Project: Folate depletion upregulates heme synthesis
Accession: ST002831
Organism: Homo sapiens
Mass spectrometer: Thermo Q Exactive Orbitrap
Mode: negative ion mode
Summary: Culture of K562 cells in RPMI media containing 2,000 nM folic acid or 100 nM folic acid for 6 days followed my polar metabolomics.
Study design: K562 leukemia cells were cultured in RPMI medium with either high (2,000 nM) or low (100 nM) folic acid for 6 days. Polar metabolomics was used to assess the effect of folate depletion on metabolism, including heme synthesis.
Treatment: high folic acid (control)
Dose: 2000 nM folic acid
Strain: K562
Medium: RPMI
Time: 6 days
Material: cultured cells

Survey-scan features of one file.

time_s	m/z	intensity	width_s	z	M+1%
470	203.039	1.7e5	28	-	-
470	169.025	1.7e5	15	-	-
470	257.030	1.6e5	16	-	-
470	172.958	1.6e5	24	-	-
470	179.056	1.4e5	37	-	-
470	204.051	1.3e5	17	-	-
470	337.037	1.2e5	17	-	-
470	364.118	1.1e5	12	-	-
470	307.067	1.1e5	17	-	-
470	262.056	1.1e5	14	-	-
470	154.051	1.1e5	22	-	-
470	186.004	1.0e5	26	-	-
470	241.035	1.0e5	27	-	-
470	210.041	8.8e4	35	-	-
470	234.696	8.4e4	10	-	-
470	242.067	8.4e4	24	-	-
470	301.068	8.3e4	19	-	-
470	158.046	8.1e4	17	-	-
472	293.068	5.9e5	12	1	12
472	226.036	1.6e5	24	-	-
472	400.089	1.5e5	17	1	22
472	216.051	1.4e5	26	-	-
472	154.015	1.1e5	24	-	-
472	124.004	1.1e5	22	-	-
472	88.023	1.1e5	13	-	-
472	185.020	1.0e5	20	-	-
472	344.062	8.3e4	13	-	-
474	330.047	3.4e5	25	-	-
474	300.045	1.6e5	12	1	13
474	258.062	1.5e5	35	-	-
474	292.073	1.4e5	9	-	-
475	314.052	2.1e5	14	-	-
475	249.047	1.4e5	13	-	-
476	259.093	7.9e5	12	1	12
476	400.052	3.2e5	14	1	19
476	301.020	2.3e5	16	1	11
476	223.057	2.2e5	13	-	-
476	243.062	2.2e5	13	1	11
476	135.024	2.2e5	11	-	-
476	334.059	1.9e5	11	1	22
